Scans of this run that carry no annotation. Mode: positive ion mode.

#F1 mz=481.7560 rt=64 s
strong (>30%): 127.088 155.080
medium (5-30%): 126.055 154.851 190.096 195.116 226.115 248.163 251.194 266.112 340.156 347.043 352.851 356.188 364.104 399.998 400.909 404.718 405.216 405.715 421.113 479.578

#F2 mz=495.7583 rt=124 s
strong (>30%): 127.086 155.081 418.723
medium (5-30%): 141.098 153.826 156.084 234.117 244.124 252.132 321.674 323.180 329.179 341.177 349.183 350.190 391.107 419.221 435.876 454.806 457.349 467.251 495.758

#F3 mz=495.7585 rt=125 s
strong (>30%): 127.088 155.079
medium (5-30%): 118.993 126.055 209.102 240.089 252.133 349.181 370.701 370.761 371.703 409.025 409.222 418.727 418.812 419.231 419.718 421.195 431.183 450.847 457.239 467.250

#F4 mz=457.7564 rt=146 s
strong (>30%): 126.054 155.080 195.111 244.128 312.179 360.708 361.211 380.231 409.229 409.733
medium (5-30%): 64.978 110.072 127.088 167.115 199.079 245.133 252.133 283.176 313.172 343.188 349.185 349.358

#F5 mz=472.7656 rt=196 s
strong (>30%): 279.132 460.256
medium (5-30%): 120.079 126.054 136.072 183.147 184.149 195.112 211.142 213.125 219.149 229.116 247.141 266.147 272.157 280.136 300.174 310.172 363.200 389.215 458.277 461.260

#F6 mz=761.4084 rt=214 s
strong (>30%): 116.081 121.064 216.134 217.946 221.095 231.104 247.175 254.146 334.120 406.240 418.206 425.227 426.228 515.188 524.298 599.317 615.305 630.333 637.399 742.448 743.436 744.448

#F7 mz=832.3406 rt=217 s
strong (>30%): 229.154
medium (5-30%): 116.071 167.929 215.137 230.155 264.164 304.134 316.154 428.249 464.279 466.762 504.225 516.380 549.023 576.260 583.329 590.268 601.286 639.227 729.407 814.878 828.959

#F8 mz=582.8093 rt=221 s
strong (>30%): 116.070 177.101 205.097 292.165 304.159 305.167 376.187 415.230
medium (5-30%): 120.080 136.075 189.122 201.120 244.148 263.136 279.132 299.167 378.198 395.223 401.220 473.245 526.293 571.294

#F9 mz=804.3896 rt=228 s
strong (>30%): 229.153 230.156 279.132
medium (5-30%): 118.090 138.057 195.115 197.132 215.100 231.152 245.070 267.128 280.135 355.154 386.736 415.280 477.230 499.233 534.284 551.275 583.303 632.323 681.252

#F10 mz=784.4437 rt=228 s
strong (>30%): 211.142 312.154 415.233 466.192 524.307 570.353
medium (5-30%): 113.075 183.148 279.135 310.209 369.142 370.152 373.214 416.240 423.292 425.238 426.235 525.309 526.315 551.287 579.300 638.399

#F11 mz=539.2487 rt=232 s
strong (>30%): 263.138
medium (5-30%): 120.081 129.102 159.089 161.094 167.086 183.116 183.152 201.122 212.103 229.147 231.112 235.112 249.123 250.123 264.139 277.118 297.154 298.157 299.169 341.199 359.179

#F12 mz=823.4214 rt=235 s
strong (>30%): 173.090 279.131 474.236 475.240
medium (5-30%): 156.085 166.087 188.073 229.155 230.112 231.149 244.128 250.839 272.175 273.175 318.148 476.234 493.278 561.803 780.401 796.408 797.388 823.425

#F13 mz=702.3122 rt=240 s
strong (>30%): 245.126 426.199
medium (5-30%): 120.079 129.103 184.074 215.135 217.132 246.127 249.121 259.109 278.153 293.121 293.149 329.151 374.210 393.147 418.182 427.204 428.197 503.261 586.317 622.473

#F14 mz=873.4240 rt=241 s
strong (>30%): 279.133 501.185 572.222 643.256 644.257 756.342 757.336
medium (5-30%): 213.117 279.205 280.134 281.139 341.198 373.356 388.098 445.701 502.181 504.243 510.002 596.281 645.271 758.337 759.356

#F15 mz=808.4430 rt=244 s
strong (>30%): 312.154 330.170 374.239 390.198 477.233 562.320 572.305 590.316 591.320 703.407
medium (5-30%): 120.080 199.183 285.145 302.173 431.226 459.219 556.344 564.325 573.308 675.408 685.394 704.415

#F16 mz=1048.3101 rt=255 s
strong (>30%): 279.130
medium (5-30%): 98.993 230.117 279.188 281.138 281.788 367.137 417.280 466.320 503.769 523.741 528.319 528.739 597.888 630.353 715.366 729.412 818.388 835.429 836.425 963.401 1045.509

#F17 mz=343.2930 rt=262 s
strong (>30%): 240.231 241.234
medium (5-30%): 95.086 96.093 97.080 105.033 121.993 123.084 133.066 140.111 147.003 154.940 172.945 187.087 208.006 213.108 229.072 234.196 238.057 241.125 271.002 292.910

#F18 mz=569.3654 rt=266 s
strong (>30%): 201.123 229.118 229.154
medium (5-30%): 102.068 133.088 136.075 156.100 221.144 226.082 227.168 230.156 341.210 342.200 354.171 398.763 405.764 440.324 456.302 469.319 470.329 555.379 556.383

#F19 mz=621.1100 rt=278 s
strong (>30%): 102.067 133.084 135.006 136.077 165.084 177.115 185.092 185.132 187.143 212.129 215.139 221.136 312.173 328.059 469.791 562.227
medium (5-30%): 132.104 139.075 177.139 277.053 291.141 388.823

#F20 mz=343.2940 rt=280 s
strong (>30%): 240.230
medium (5-30%): 64.911 106.069 109.102 116.002 156.990 171.117 183.172 208.901 213.007 231.137 241.236 242.234 267.158
weak (<5%): 97.103 112.002 134.879 175.121 184.175 192.151 225.166 247.125

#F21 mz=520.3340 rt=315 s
strong (>30%): 184.072
medium (5-30%): 94.875 104.108 130.111 185.072 186.075 191.018 198.185 226.115 236.129 278.047 284.980 293.121 323.981 325.733 337.269 339.286 354.014 373.241 408.993 456.929 490.756

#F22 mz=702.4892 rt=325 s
strong (>30%): 184.072 288.288
medium (5-30%): 143.844 147.118 162.120 164.923 188.103 197.062 199.101 286.267 289.290 290.297 291.032 367.160 415.252 439.170 489.216 523.100 556.238 565.895 598.992 680.941

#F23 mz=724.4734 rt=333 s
strong (>30%): 437.192
medium (5-30%): 438.195 439.194 455.201
weak (<5%): 161.063 184.070 185.085 243.157 305.296 310.273 326.095 346.125 364.265 421.199 435.266 438.270 457.915 460.078 485.245 631.421 665.468 691.412

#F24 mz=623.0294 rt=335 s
strong (>30%): 110.075 209.105 282.282 309.289 343.932 362.274 437.191 438.201 621.360 623.036
medium (5-30%): 155.088 184.077 203.061 310.279 313.202 317.160 338.297 340.248 365.303 453.349 477.995 518.256

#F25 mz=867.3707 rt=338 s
strong (>30%): 453.164 454.171
medium (5-30%): 104.111 136.075 216.113 224.197 237.123 240.092 244.013 244.262 299.190 312.268 339.292 347.221 393.241 420.041 438.192 455.158 457.362 544.324 609.527 685.393

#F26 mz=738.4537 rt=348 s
strong (>30%): 437.193 438.196
medium (5-30%): 121.110 158.085 184.073 199.146 204.088 225.082 311.197 322.401 416.018 433.092 437.277 437.837 439.197 441.317 459.251 463.256 467.200 542.315 585.972 647.182

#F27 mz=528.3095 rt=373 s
strong (>30%): 173.020 339.289 340.291 341.298 353.281
medium (5-30%): 95.087 98.983 121.103 129.104 155.011 184.074 248.246 260.052 260.815 266.252 283.288 291.137 297.182 342.301 363.691 458.199 483.246

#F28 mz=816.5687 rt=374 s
strong (>30%): 184.073 518.319
medium (5-30%): 104.106 185.078 274.100 459.249 485.257 497.339 512.287 518.439 519.322 520.311 522.357 544.341
weak (<5%): 292.105 335.925 339.183 424.216 475.200 628.294 629.555 757.820

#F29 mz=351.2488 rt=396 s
strong (>30%): 161.061 184.073 264.266
medium (5-30%): 95.092 108.978 125.000 133.063 136.925 139.108 155.953 162.058 176.059 181.079 252.131 253.145 254.120 262.250 265.274 275.144 305.292 309.299 330.211

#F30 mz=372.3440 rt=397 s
strong (>30%): 129.090 270.275
medium (5-30%): 102.091 107.084 119.087 124.090 124.999 128.123 147.078 167.069 170.172 180.958 182.116 223.109 223.157 246.235 254.253 263.247 271.279 274.268 288.309 372.344

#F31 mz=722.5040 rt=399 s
strong (>30%): 133.085 177.113 184.073
medium (5-30%): 131.067 165.096 175.094 185.076 193.123 211.135 221.137 247.206 255.159 265.167 291.229 335.256 361.271 362.275 364.268 578.499 579.537 666.474 722.510

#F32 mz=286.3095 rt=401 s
strong (>30%): 284.328
medium (5-30%): 96.085 97.991 105.074 107.084 108.086 109.101 111.080 116.069 120.099 128.876 133.098 138.968 152.059 154.950 180.977 185.097 227.115 240.120 244.268 268.296 269.297

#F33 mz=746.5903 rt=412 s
strong (>30%): 184.072
medium (5-30%): 166.092 185.075 387.293 603.534 604.532 605.548 606.543
weak (<5%): 109.124 133.107 133.155 138.043 146.998 155.006 165.171 254.865 297.174 360.932 366.155 379.232 496.284 607.561

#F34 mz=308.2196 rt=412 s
strong (>30%): 133.064 161.059
medium (5-30%): 91.060 95.084 103.053 105.071 109.068 118.041 121.101 125.090 132.095 133.095 134.068 151.119 162.062 179.071 306.185
weak (<5%): 98.985 115.041 135.045 137.055 206.917

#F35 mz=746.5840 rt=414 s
strong (>30%): 184.072
medium (5-30%): 603.532 604.533 605.547
weak (<5%): 125.001 131.067 133.087 160.078 161.086 185.076 198.053 204.082 224.932 235.116 292.322 293.175 307.271 335.255 361.276 605.655 606.552 728.359

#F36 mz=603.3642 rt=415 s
strong (>30%): 313.177
medium (5-30%): 126.061 167.105 167.162 168.106 177.109 179.070 184.068 205.189 219.184 230.917 291.158 294.181 305.245 307.258 309.174 311.253 314.178 314.220 315.185 335.251 349.272

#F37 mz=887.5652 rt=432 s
strong (>30%): 283.013 313.174 341.301 625.523 627.535 628.542
medium (5-30%): 161.068 179.073 245.219 269.224 309.274 312.124 323.105 339.292 340.289 342.306 455.266 455.768 464.755 603.527 626.516 629.547

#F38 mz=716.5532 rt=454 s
strong (>30%): 184.073
medium (5-30%): 133.085 177.115 178.111 185.075 221.137 339.290 577.517 578.526
weak (<5%): 117.091 125.131 131.071 239.239 241.253 271.061 301.153 319.194 329.302 353.266 575.484 579.533 716.543

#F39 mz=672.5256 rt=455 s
strong (>30%): 133.084 184.072 384.190
medium (5-30%): 117.091 126.053 177.112 179.089 184.114 204.086 205.085 221.133 250.086 265.157 272.066 285.273 323.182 331.376 343.185 380.280 381.296 385.191 402.216

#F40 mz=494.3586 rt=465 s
strong (>30%): 322.346 323.347
medium (5-30%): 61.980 73.059 107.067 123.120 124.017 131.169 132.101 137.097 155.009 157.090 242.096 249.110 254.256 273.830 324.348 336.340 340.354 340.421 420.325 494.357

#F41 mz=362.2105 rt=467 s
strong (>30%): 204.080 232.073
medium (5-30%): 101.054 105.034 177.074 205.084 207.081 233.075 250.086 251.086 301.135 337.203
weak (<5%): 45.063 103.050 104.053 106.038 147.042 183.075 183.094 227.010 283.275 334.313

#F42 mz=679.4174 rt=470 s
strong (>30%): 184.072 679.418
medium (5-30%): 81.880 117.105 126.003 142.994 150.099 181.100 184.108 185.072 186.077 267.123 268.119 269.132 281.094 319.190 323.174 325.219 325.265 357.241 434.190 478.340

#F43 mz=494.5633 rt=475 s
strong (>30%): 494.566
medium (5-30%): 105.065 133.089 142.092 155.012 184.071 185.116 197.068 234.114 242.277 251.261 270.279 280.288 322.366 337.208 339.208 351.307 355.376 373.299 397.934 409.432 419.268

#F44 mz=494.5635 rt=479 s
strong (>30%): 494.563
medium (5-30%): 117.103 133.100 137.022 151.145 208.074 216.104 219.027 253.154 258.157 267.232 270.103 271.316 275.197 327.230 363.194 426.223 479.560 484.868 487.577 490.993 492.426

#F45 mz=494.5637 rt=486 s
strong (>30%): 494.565
medium (5-30%): 111.072 119.090 126.084 129.137 130.088 135.003 137.062 152.112 161.126 164.105 184.071 254.247 276.051 283.141 283.268 311.222 347.858 365.345 387.275 392.280 427.300

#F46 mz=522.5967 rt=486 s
strong (>30%): 109.103 522.594
medium (5-30%): 131.108 133.085 175.092 184.073 185.078 187.169 199.242 237.107 242.120 248.085 248.138 257.264 268.267 270.321 284.299 339.296 366.303 381.349 391.190 448.988

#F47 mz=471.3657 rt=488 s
strong (>30%): 471.363
medium (5-30%): 133.086 155.103 159.117 165.084 179.179 183.185 184.071 237.113 240.236 246.155 248.173 250.055 269.261 270.240 282.118 293.193 300.208 324.203 358.204 358.252 401.228

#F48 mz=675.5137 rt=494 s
strong (>30%): 184.072 675.514
medium (5-30%): 126.063 133.086 139.159 185.086 203.115 251.159 261.219 263.241 264.264 291.276 311.270 321.234 338.272 377.265 378.319 403.208 423.356 537.541 545.284 673.499

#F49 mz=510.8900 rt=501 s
strong (>30%): 101.098 115.110 117.092 142.936 142.956 153.087 173.153 175.132 176.140 223.831 229.080 232.244 262.264 283.187 289.237 385.232 434.363 481.394 491.372 508.448 508.582 509.354

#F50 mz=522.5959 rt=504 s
strong (>30%): 522.598
medium (5-30%): 115.111 118.099 129.056 173.154 176.135 184.077 185.073 217.090 225.168 228.248 244.122 283.050 284.297 336.369 337.234 350.377 373.879 399.438 425.342 465.522 520.575

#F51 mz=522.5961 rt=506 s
strong (>30%): 522.595
medium (5-30%): 113.132 132.100 146.093 155.004 165.051 184.070 219.172 245.117 256.257 306.836 325.220 350.380 370.393 398.167 418.381 423.978 464.531 502.503 505.229 516.244 520.575

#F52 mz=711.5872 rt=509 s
strong (>30%): 184.072
medium (5-30%): 101.060 133.089 178.117 185.074 186.069 204.080 240.243 253.104 283.114 295.170 361.272 421.240 428.319 467.377 528.474 542.517 573.488 594.476 652.464 653.470 708.547

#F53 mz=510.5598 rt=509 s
strong (>30%): 508.579 510.561
medium (5-30%): 104.106 108.084 116.058 125.095 126.052 157.180 183.201 193.048 215.255 240.255 254.282 256.265 258.279 280.192 379.225 418.348 465.535 471.110 492.540 508.380

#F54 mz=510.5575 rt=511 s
strong (>30%): 510.560
medium (5-30%): 126.059 149.102 153.119 161.129 162.072 196.129 204.085 235.110 254.242 254.284 264.266 267.171 273.879 284.283 338.191 338.418 436.445 492.547 493.536 508.434 508.578

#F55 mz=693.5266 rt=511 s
strong (>30%): 184.072 693.526
medium (5-30%): 184.101 185.076 186.075 691.493
weak (<5%): 73.093 124.999 127.041 133.084 135.114 177.160 183.895 261.222 281.242 337.274 339.276 379.747 512.466 551.516 637.529 657.778

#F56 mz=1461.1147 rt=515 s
strong (>30%): 760.582 761.584 808.584 809.587 810.594 811.603
medium (5-30%): 184.075 665.161 700.479 703.569 705.568 720.746 734.561 735.583 758.071 758.566 806.568 807.562 808.737 809.676 812.605 813.616

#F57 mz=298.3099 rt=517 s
strong (>30%): 298.308
medium (5-30%): 102.088 109.104 116.106 117.112 119.086 130.125 131.085 145.143 150.132 162.099 165.125 173.090 178.072 188.122 200.194 228.224 253.117 270.270 280.292 283.094 296.285

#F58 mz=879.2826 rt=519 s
strong (>30%): 184.071 471.106 473.098
medium (5-30%): 133.098 161.122 172.114 177.091 229.117 338.341 353.225 395.258 452.094 472.109 474.104 563.401 601.521 603.535 604.530 605.539 605.581 676.581 726.602

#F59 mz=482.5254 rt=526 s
strong (>30%): 480.512 482.526
medium (5-30%): 95.084 111.082 113.073 161.057 176.140 204.097 205.092 222.112 226.250 228.233 240.121 254.246 254.281 258.283 259.282 262.107 270.311 374.243 423.482 464.521

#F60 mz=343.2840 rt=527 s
strong (>30%): 184.072 264.268
medium (5-30%): 109.095 109.115 121.099 125.002 147.044 153.055 185.074 201.162 217.196 225.052 227.060 231.200 253.246 265.271 285.101 286.267 286.300 301.066 319.151 325.304

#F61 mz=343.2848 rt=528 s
strong (>30%): 184.072 264.265
medium (5-30%): 97.103 117.069 119.082 158.164 181.162 185.077 209.146 229.186 240.229 242.219 254.282 255.286 256.257 265.265 278.289 284.286 286.305 298.300 326.336 341.354

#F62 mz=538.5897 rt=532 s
strong (>30%): 495.298 536.570 538.593
medium (5-30%): 107.092 117.092 135.072 161.063 184.060 184.079 208.132 210.124 215.096 218.114 234.115 254.304 264.309 282.316 285.118 329.255 451.388 496.295 497.294

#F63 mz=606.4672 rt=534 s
strong (>30%): 115.111 117.092 173.153 175.130 185.130 231.194 233.173 347.276
medium (5-30%): 116.115 174.154 174.183 177.115 189.151 214.154 269.721 270.217 272.190 289.234 291.213 330.742 357.222 404.899

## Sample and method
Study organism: Pseudomonas aeruginosa group
Mass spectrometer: maXis
Material: sputum (uncultured)
Health: cystic fibrosis
Project: WinCF pH Experiments
